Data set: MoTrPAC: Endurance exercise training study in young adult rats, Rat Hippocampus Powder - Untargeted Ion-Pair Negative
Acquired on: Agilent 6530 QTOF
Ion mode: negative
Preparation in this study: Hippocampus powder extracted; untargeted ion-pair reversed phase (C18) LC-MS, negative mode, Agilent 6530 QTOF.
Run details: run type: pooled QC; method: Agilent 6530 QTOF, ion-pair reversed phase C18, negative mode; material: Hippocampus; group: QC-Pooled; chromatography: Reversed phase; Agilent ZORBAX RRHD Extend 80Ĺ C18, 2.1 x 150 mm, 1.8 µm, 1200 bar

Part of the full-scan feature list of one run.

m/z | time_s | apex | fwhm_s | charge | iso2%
645.027 | 798 | 1.3e3 | 32 | - | -
649.046 | 798 | 1.1e3 | 20 | - | -
859.039 | 798 | 1.1e3 | 9 | - | -
621.034 | 798 | 9.7e2 | 5 | - | -
726.049 | 798 | 9.7e2 | 5 | - | -
853.038 | 799 | 1.6e3 | 14 | - | -
843.047 | 799 | 1.5e3 | 18 | - | -
751.039 | 799 | 1.4e3 | 9 | - | -
615.038 | 799 | 1.1e3 | 34 | - | -
825.044 | 800 | 1.5e3 | 18 | - | -
803.045 | 800 | 1.4e3 | 18 | - | -
839.052 | 800 | 1.4e3 | 7 | - | -
643.046 | 800 | 1.4e3 | 8 | - | -
808.045 | 800 | 1.2e3 | 6 | - | -
760.041 | 800 | 1.0e3 | 17 | - | -
979.037 | 800 | 1.0e3 | 19 | - | -
987.045 | 800 | 9.0e2 | 8 | - | -
780.046 | 800 | 9.0e2 | 5 | - | -
837.048 | 801 | 2.1e3 | 16 | - | -
883.050 | 801 | 1.7e3 | 17 | - | -
931.050 | 801 | 1.1e3 | 24 | - | -
971.062 | 801 | 1.1e3 | 12 | - | -
719.047 | 802 | 1.8e3 | 13 | - | -
695.034 | 802 | 1.4e3 | 5 | - | -
653.035 | 802 | 1.3e3 | 22 | - | -
678.033 | 802 | 1.2e3 | 4 | - | -
927.060 | 802 | 1.1e3 | 29 | - | -
771.044 | 803 | 1.6e3 | 5 | - | -
897.049 | 803 | 1.5e3 | 22 | - | -
713.044 | 803 | 1.4e3 | 14 | - | -
657.045 | 803 | 1.4e3 | 13 | - | -
835.044 | 803 | 1.4e3 | 22 | - | -
643.028 | 803 | 1.3e3 | 13 | - | -
857.047 | 803 | 1.2e3 | 5 | - | -
941.069 | 803 | 1.1e3 | 10 | - | -
963.067 | 803 | 1.1e3 | 23 | - | -
605.018 | 803 | 1.1e3 | 15 | - | -
872.055 | 803 | 9.2e2 | 12 | - | -
783.042 | 804 | 2.1e3 | 8 | - | -
781.042 | 804 | 1.9e3 | 35 | - | -
671.038 | 804 | 1.8e3 | 32 | 1 | -
689.035 | 804 | 1.8e3 | 45 | - | -
763.043 | 804 | 1.5e3 | 17 | - | -
685.036 | 804 | 1.5e3 | 15 | - | -
861.050 | 804 | 1.5e3 | 18 | - | -
639.037 | 804 | 1.4e3 | 15 | 1 | 80
813.057 | 804 | 1.3e3 | 9 | - | -
667.031 | 804 | 1.3e3 | 17 | - | -
885.045 | 804 | 1.3e3 | 10 | - | -
919.053 | 804 | 1.3e3 | 39 | - | -
629.028 | 804 | 1.2e3 | 9 | - | -
750.036 | 804 | 1.1e3 | 7 | - | -
901.050 | 804 | 1.1e3 | 21 | - | -
965.069 | 804 | 1.1e3 | 34 | - | -
947.032 | 804 | 9.3e2 | 9 | - | -
840.041 | 804 | 9.3e2 | 12 | - | -
729.037 | 805 | 2.2e3 | 52 | 1 | -
709.049 | 805 | 2.0e3 | 19 | - | -
715.045 | 805 | 2.0e3 | 20 | - | -
829.047 | 805 | 1.9e3 | 39 | - | -
793.047 | 805 | 1.6e3 | 18 | - | -
677.041 | 805 | 1.6e3 | 45 | - | -
704.041 | 805 | 1.5e3 | 12 | - | -
627.032 | 805 | 1.4e3 | 29 | - | -
688.049 | 805 | 1.3e3 | 5 | - | -
911.054 | 805 | 1.2e3 | 26 | - | -
915.058 | 805 | 1.2e3 | 11 | - | -
690.048 | 805 | 1.1e3 | 15 | - | -
656.048 | 805 | 1.1e3 | 20 | - | -
844.056 | 805 | 9.8e2 | 20 | - | -
961.055 | 805 | 9.0e2 | 4 | - | -
867.061 | 806 | 2.1e3 | 21 | - | -
514.286 | 806 | 1.8e3 | 6 | - | -
873.054 | 806 | 1.8e3 | 10 | - | -
851.063 | 806 | 1.8e3 | 6 | - | -
717.046 | 806 | 1.6e3 | 38 | - | -
731.047 | 806 | 1.5e3 | 10 | - | -
687.042 | 806 | 1.5e3 | 22 | - | -
797.056 | 806 | 1.5e3 | 16 | - | -
615.031 | 806 | 1.2e3 | 25 | 1 | 96
788.064 | 806 | 1.1e3 | 4 | - | -
738.049 | 806 | 1.1e3 | 17 | - | -
748.042 | 806 | 9.5e2 | 5 | - | -
735.049 | 807 | 2.1e3 | 11 | - | -
807.044 | 807 | 1.8e3 | 24 | - | -
705.048 | 807 | 1.7e3 | 14 | - | -
845.054 | 807 | 1.7e3 | 38 | - | -
585.328 | 807 | 1.5e3 | 4 | - | -
663.028 | 807 | 1.4e3 | 33 | - | -
943.066 | 807 | 1.2e3 | 5 | - | -
752.041 | 807 | 1.2e3 | 11 | - | -
722.040 | 807 | 1.2e3 | 9 | - | -
921.057 | 807 | 1.1e3 | 14 | - | -
973.064 | 807 | 1.1e3 | 11 | - | -
862.043 | 807 | 9.9e2 | 7 | - | -
772.051 | 807 | 9.7e2 | 18 | - | -
555.353 | 808 | 2.8e3 | 6 | 1 | -
819.050 | 808 | 2.1e3 | 33 | - | -
791.042 | 808 | 2.1e3 | 24 | - | -
673.035 | 808 | 1.7e3 | 17 | - | -
723.042 | 808 | 1.7e3 | 51 | 1 | -
909.061 | 808 | 1.6e3 | 12 | - | -
899.065 | 808 | 1.5e3 | 14 | - | -
925.046 | 808 | 1.4e3 | 32 | - | -
458.239 | 808 | 1.4e3 | 7 | - | -
885.056 | 808 | 1.3e3 | 42 | - | -
647.030 | 808 | 1.3e3 | 9 | - | -
684.034 | 808 | 1.1e3 | 17 | - | -
858.064 | 808 | 1.1e3 | 16 | - | -
714.026 | 808 | 1.1e3 | 7 | - | -
917.055 | 808 | 1.0e3 | 16 | - | -
652.038 | 808 | 9.4e2 | 10 | - | -
316.921 | 809 | 2.3e3 | 12 | - | -
785.046 | 809 | 2.2e3 | 25 | - | -
769.039 | 809 | 2.2e3 | 23 | - | -
759.045 | 809 | 2.1e3 | 41 | - | -
761.047 | 809 | 1.9e3 | 35 | - | -
869.058 | 809 | 1.9e3 | 28 | - | -
707.045 | 809 | 1.7e3 | 16 | - | -
871.060 | 809 | 1.6e3 | 17 | - | -
687.032 | 809 | 1.6e3 | 17 | - | -
669.031 | 809 | 1.6e3 | 30 | - | -
903.052 | 809 | 1.4e3 | 5 | - | -
895.050 | 809 | 1.3e3 | 7 | - | -
802.057 | 809 | 1.3e3 | 44 | - | -
784.062 | 809 | 1.3e3 | 16 | - | -
587.023 | 809 | 1.2e3 | 24 | - | -
790.041 | 809 | 1.2e3 | 15 | - | -
1040.038 | 809 | 1.0e3 | 29 | - | -
660.045 | 809 | 9.1e2 | 9 | - | -
725.032 | 810 | 2.6e3 | 14 | - | -
779.051 | 810 | 2.2e3 | 27 | - | -
745.037 | 810 | 1.8e3 | 16 | 1 | -
739.045 | 810 | 1.8e3 | 21 | - | -
775.046 | 810 | 1.7e3 | 43 | - | -
893.056 | 810 | 1.5e3 | 25 | - | -
675.031 | 810 | 1.4e3 | 6 | - | -
804.055 | 810 | 1.4e3 | 44 | - | -
601.025 | 810 | 1.3e3 | 8 | - | -
808.058 | 810 | 1.2e3 | 8 | - | -
784.043 | 810 | 1.1e3 | 16 | - | -
936.064 | 810 | 1.1e3 | 9 | - | -
798.058 | 810 | 1.1e3 | 4 | - | -
822.044 | 810 | 1.0e3 | 25 | - | -
959.066 | 810 | 9.9e2 | 12 | - | -
935.046 | 810 | 9.7e2 | 5 | - | -
595.035 | 810 | 9.4e2 | 13 | - | -
635.026 | 810 | 9.1e2 | 10 | - | -
817.055 | 811 | 2.1e3 | 32 | - | -
799.046 | 811 | 2.0e3 | 29 | - | -
695.036 | 811 | 2.0e3 | 15 | - | -
789.049 | 811 | 1.9e3 | 46 | - | -
679.032 | 811 | 1.9e3 | 13 | - | -
719.041 | 811 | 1.9e3 | 7 | - | -
825.050 | 811 | 1.8e3 | 11 | - | -
823.049 | 811 | 1.8e3 | 33 | - | -
683.040 | 811 | 1.8e3 | 37 | - | -
763.035 | 811 | 1.7e3 | 7 | - | -
863.055 | 811 | 1.7e3 | 50 | - | -
887.057 | 811 | 1.6e3 | 44 | - | -
740.053 | 811 | 1.4e3 | 11 | - | -
633.030 | 811 | 1.4e3 | 12 | - | -
593.031 | 811 | 1.3e3 | 14 | - | -
742.049 | 811 | 1.3e3 | 34 | - | -
864.071 | 811 | 1.2e3 | 11 | - | -
836.047 | 811 | 1.1e3 | 6 | - | -
690.036 | 811 | 1.1e3 | 12 | - | -
631.017 | 811 | 1.0e3 | 6 | - | -
791.048 | 812 | 2.2e3 | 22 | - | -
839.055 | 812 | 2.0e3 | 24 | 1 | -
833.053 | 812 | 2.0e3 | 23 | - | -
847.055 | 812 | 1.9e3 | 34 | - | -
701.034 | 812 | 1.9e3 | 24 | - | -
859.051 | 812 | 1.9e3 | 38 | - | -
849.057 | 812 | 1.8e3 | 25 | - | -
865.061 | 812 | 1.6e3 | 39 | - | -
905.056 | 812 | 1.4e3 | 47 | - | -
699.037 | 812 | 1.4e3 | 14 | - | -
617.013 | 812 | 1.3e3 | 19 | - | -
629.035 | 812 | 1.2e3 | 7 | - | -
949.064 | 812 | 1.2e3 | 27 | - | -
762.065 | 812 | 1.1e3 | 7 | - | -
599.021 | 812 | 1.0e3 | 13 | - | -
676.045 | 812 | 9.7e2 | 12 | - | -
554.007 | 812 | 9.6e2 | 18 | - | -
715.035 | 813 | 2.3e3 | 22 | 1 | -
733.038 | 813 | 2.2e3 | 42 | - | -
713.029 | 813 | 2.1e3 | 31 | - | -
721.040 | 813 | 2.1e3 | 33 | - | -
651.030 | 813 | 2.0e3 | 18 | - | -
843.052 | 813 | 1.9e3 | 33 | 1 | -
743.045 | 813 | 1.9e3 | 25 | - | -
879.057 | 813 | 1.8e3 | 30 | - | -
681.024 | 813 | 1.7e3 | 15 | - | -
659.041 | 813 | 1.6e3 | 9 | - | -
877.054 | 813 | 1.5e3 | 32 | - | -
814.068 | 813 | 1.4e3 | 16 | - | -
945.062 | 813 | 1.3e3 | 11 | - | -
706.041 | 813 | 1.3e3 | 13 | - | -
886.060 | 813 | 1.2e3 | 11 | - | -
852.052 | 813 | 1.0e3 | 18 | - | -
782.052 | 813 | 1.0e3 | 19 | - | -
416.276 | 813 | 9.6e2 | 9 | - | -
787.046 | 814 | 2.8e3 | 20 | - | -
702.063 | 814 | 2.2e3 | 10 | - | -
805.049 | 814 | 2.0e3 | 32 | - | -
775.038 | 814 | 2.0e3 | 12 | - | -
751.045 | 814 | 1.9e3 | 15 | 1 | 110
795.046 | 814 | 1.8e3 | 27 | 1 | -
861.062 | 814 | 1.6e3 | 9 | 1 | -
691.036 | 814 | 1.4e3 | 16 | - | -
889.062 | 814 | 1.3e3 | 16 | - | -
619.027 | 814 | 1.3e3 | 16 | - | -
708.046 | 814 | 1.2e3 | 15 | - | -
643.038 | 814 | 1.2e3 | 11 | - | -
649.024 | 814 | 1.1e3 | 31 | - | -
828.039 | 814 | 1.1e3 | 21 | - | -
812.059 | 814 | 9.7e2 | 7 | - | -
532.112 | 815 | 2.6e3 | 6 | - | -
510.130 | 815 | 2.2e3 | 6 | - | -
773.046 | 815 | 2.2e3 | 32 | - | -
803.046 | 815 | 2.0e3 | 26 | - | -
693.038 | 815 | 2.0e3 | 41 | - | -
755.046 | 815 | 1.9e3 | 25 | - | -
779.040 | 815 | 1.8e3 | 32 | - | -
771.038 | 815 | 1.8e3 | 7 | - | -
813.039 | 815 | 1.8e3 | 19 | - | -
617.087 | 815 | 1.7e3 | 7 | - | -
857.060 | 815 | 1.7e3 | 18 | - | -
748.048 | 815 | 1.2e3 | 15 | - | -
957.003 | 815 | 1.2e3 | 6 | - | -
947.066 | 815 | 1.1e3 | 9 | - | -
914.077 | 815 | 1.1e3 | 8 | - | -
812.045 | 815 | 9.9e2 | 8 | - | -
801.047 | 816 | 2.3e3 | 47 | - | -
835.053 | 816 | 1.8e3 | 20 | - | -
831.057 | 816 | 1.8e3 | 36 | - | -
849.055 | 816 | 1.7e3 | 14 | - | -
883.059 | 816 | 1.7e3 | 23 | - | -
703.052 | 816 | 1.7e3 | 17 | - | -
893.066 | 816 | 1.5e3 | 13 | - | -
872.029 | 816 | 1.5e3 | 9 | - | -
879.074 | 816 | 1.4e3 | 13 | - | -
625.028 | 816 | 1.2e3 | 10 | - | -
915.064 | 816 | 1.1e3 | 13 | - | -
688.038 | 816 | 1.1e3 | 14 | - | -
933.062 | 816 | 1.0e3 | 19 | - | -
603.037 | 816 | 9.8e2 | 11 | - | -
402.297 | 816 | 9.2e2 | 20 | - | -
821.057 | 817 | 1.7e3 | 29 | - | -
813.056 | 817 | 1.7e3 | 14 | - | -
655.020 | 817 | 1.6e3 | 21 | - | -
739.034 | 817 | 1.6e3 | 27 | - | -
744.042 | 817 | 1.3e3 | 15 | - | -
840.070 | 817 | 1.3e3 | 8 | - | -
923.079 | 817 | 1.3e3 | 12 | - | -
870.064 | 817 | 1.2e3 | 12 | - | -
945.073 | 817 | 1.1e3 | 8 | - | -
929.061 | 817 | 1.1e3 | 15 | - | -
909.076 | 817 | 1.0e3 | 9 | - | -
727.034 | 818 | 2.3e3 | 43 | - | -
811.056 | 818 | 2.1e3 | 22 | - | -
765.041 | 818 | 2.1e3 | 21 | - | -
827.056 | 818 | 2.0e3 | 23 | - | -
448.174 | 818 | 2.0e3 | 6 | - | -
719.027 | 818 | 1.7e3 | 31 | - | -
837.047 | 818 | 1.7e3 | 9 | - | -
795.037 | 818 | 1.6e3 | 11 | - | -
855.050 | 818 | 1.5e3 | 47 | - | -
842.052 | 818 | 1.5e3 | 48 | - | -
806.062 | 818 | 1.3e3 | 14 | - | -
780.054 | 818 | 1.3e3 | 15 | - | -
922.061 | 818 | 1.2e3 | 22 | - | -
736.050 | 818 | 1.1e3 | 7 | - | -
941.079 | 818 | 1.1e3 | 9 | - | -
807.049 | 819 | 2.3e3 | 13 | - | -
809.041 | 819 | 2.2e3 | 49 | - | -
767.034 | 819 | 2.1e3 | 17 | - | -
797.048 | 819 | 2.0e3 | 26 | - | -
705.035 | 819 | 1.9e3 | 11 | - | -
853.053 | 819 | 1.6e3 | 31 | - | -
794.059 | 819 | 1.5e3 | 20 | - | -
815.052 | 820 | 2.2e3 | 31 | - | -
777.043 | 820 | 2.0e3 | 45 | - | -
800.059 | 820 | 1.6e3 | 6 | - | -
722.042 | 820 | 1.4e3 | 15 | - | -
899.067 | 820 | 1.3e3 | 19 | - | -
752.046 | 820 | 1.3e3 | 12 | - | -
776.051 | 820 | 1.2e3 | 9 | - | -
982.018 | 820 | 1.2e3 | 14 | - | -
901.060 | 820 | 1.2e3 | 13 | - | -
692.050 | 820 | 1.2e3 | 11 | - | -
770.046 | 820 | 1.1e3 | 8 | - | -
774.043 | 820 | 1.1e3 | 12 | - | -
912.066 | 820 | 1.0e3 | 10 | - | -
686.052 | 820 | 1.0e3 | 5 | - | -
362.158 | 821 | 2.2e3 | 8 | - | -
683.031 | 821 | 1.9e3 | 12 | - | -
841.051 | 821 | 1.9e3 | 40 | - | -
731.033 | 821 | 1.9e3 | 21 | - | -
861.051 | 821 | 1.8e3 | 26 | - | -
839.041 | 821 | 1.7e3 | 8 | - | -
687.019 | 821 | 1.7e3 | 9 | - | -
825.055 | 821 | 1.6e3 | 23 | - | -
851.068 | 821 | 1.6e3 | 10 | 1 | -
691.023 | 821 | 1.5e3 | 8 | - | -
735.037 | 821 | 1.4e3 | 22 | - | -
637.021 | 821 | 1.4e3 | 9 | - | -
815.045 | 821 | 1.4e3 | 13 | - | -
745.038 | 821 | 1.4e3 | 7 | - | -
792.055 | 821 | 1.4e3 | 32 | - | -
359.184 | 821 | 1.4e3 | 5 | - | -
760.045 | 821 | 1.4e3 | 32 | - | -
690.045 | 821 | 1.1e3 | 16 | - | -
710.045 | 821 | 1.0e3 | 13 | - | -
874.059 | 821 | 1.0e3 | 25 | - | -
526.166 | 821 | 9.1e2 | 4 | - | -
747.040 | 822 | 2.1e3 | 11 | - | -
855.063 | 822 | 1.8e3 | 9 | - | -
725.041 | 822 | 1.8e3 | 18 | - | -
633.038 | 822 | 1.7e3 | 11 | - | -
737.037 | 822 | 1.6e3 | 27 | - | -
786.055 | 822 | 1.4e3 | 28 | - | -
849.067 | 822 | 1.4e3 | 11 | - | -
766.051 | 822 | 1.4e3 | 15 | - | -
904.051 | 822 | 1.3e3 | 17 | - | -
830.064 | 822 | 1.2e3 | 22 | - | -
756.044 | 822 | 1.2e3 | 19 | - | -
444.161 | 822 | 1.2e3 | 6 | - | -
844.071 | 822 | 1.1e3 | 8 | - | -
750.053 | 822 | 1.1e3 | 9 | - | -
680.038 | 822 | 1.0e3 | 13 | - | -
659.028 | 822 | 1.0e3 | 8 | - | -
714.040 | 822 | 9.6e2 | 11 | - | -
757.040 | 823 | 2.0e3 | 30 | 1 | -
778.050 | 823 | 1.8e3 | 17 | - | -
783.060 | 823 | 1.7e3 | 16 | - | -
695.039 | 823 | 1.6e3 | 14 | 1 | 103
699.025 | 823 | 1.5e3 | 20 | - | -
846.049 | 823 | 1.4e3 | 23 | - | -
903.064 | 823 | 1.3e3 | 28 | - | -
879.050 | 823 | 1.2e3 | 26 | - | -
927.053 | 823 | 1.0e3 | 5 | - | -
700.038 | 823 | 1.0e3 | 22 | - | -
935.063 | 823 | 1.0e3 | 17 | - | -
890.062 | 823 | 9.2e2 | 8 | - | -
824.058 | 824 | 1.6e3 | 28 | - | -
869.064 | 824 | 1.6e3 | 22 | - | -
681.018 | 824 | 1.5e3 | 12 | - | -
768.056 | 824 | 1.4e3 | 21 | - | -
772.050 | 824 | 1.4e3 | 15 | - | -
881.055 | 824 | 1.4e3 | 43 | - | -
810.056 | 824 | 1.3e3 | 39 | - | -
740.044 | 824 | 1.3e3 | 20 | - | -
782.056 | 824 | 1.1e3 | 9 | - | -
472.003 | 824 | 1.1e3 | 10 | - | -
886.068 | 824 | 9.4e2 | 11 | - | -
866.072 | 824 | 9.3e2 | 7 | - | -
537.343 | 825 | 4.0e3 | 7 | 1 | -
525.343 | 825 | 2.6e3 | 6 | - | -
277.180 | 825 | 1.6e3 | 8 | - | -
799.038 | 825 | 1.6e3 | 8 | - | -
835.568 | 825 | 1.4e3 | 6 | - | -
832.591 | 825 | 1.4e3 | 5 | - | -
876.060 | 825 | 1.3e3 | 18 | 1 | -
907.057 | 825 | 1.3e3 | 8 | - | -
726.042 | 825 | 1.2e3 | 11 | - | -
746.033 | 825 | 1.2e3 | 14 | - | -
908.087 | 825 | 1.1e3 | 8 | - | -
567.389 | 825 | 1.0e3 | 5 | - | -
886.086 | 825 | 9.4e2 | 8 | - | -
515.314 | 826 | 3.8e3 | 7 | 1 | 52
621.361 | 826 | 3.3e3 | 8 | 1 | -
757.525 | 826 | 2.2e3 | 8 | 1 | -
782.479 | 826 | 1.7e3 | 7 | - | -
862.072 | 826 | 1.5e3 | 9 | - | -
804.525 | 826 | 1.4e3 | 7 | - | -
738.054 | 826 | 1.4e3 | 14 | - | -
796.497 | 826 | 1.4e3 | 7 | - | -
857.049 | 826 | 1.3e3 | 12 | - | -
798.042 | 826 | 1.3e3 | 15 | - | -
736.042 | 826 | 1.3e3 | 13 | - | -
816.061 | 826 | 1.3e3 | 21 | - | -
848.059 | 826 | 1.3e3 | 24 | - | -
828.059 | 826 | 1.3e3 | 8 | - | -
825.042 | 826 | 1.3e3 | 9 | - | -
793.522 | 826 | 1.2e3 | 4 | - | -
797.498 | 826 | 1.2e3 | 5 | - | -
643.020 | 826 | 1.2e3 | 17 | - | -
985.001 | 826 | 1.2e3 | 9 | - | -
910.068 | 826 | 1.1e3 | 18 | - | -
730.049 | 826 | 1.1e3 | 21 | - | -
704.047 | 826 | 1.1e3 | 13 | - | -
720.050 | 826 | 1.1e3 | 14 | - | -
706.049 | 826 | 1.0e3 | 11 | - | -
914.064 | 826 | 9.8e2 | 14 | - | -
856.062 | 826 | 9.4e2 | 12 | - | -
619.017 | 826 | 9.2e2 | 14 | - | -
838.544 | 827 | 3.8e3 | 8 | 1 | 26
141.017 | 827 | 3.3e3 | 7 | - | -
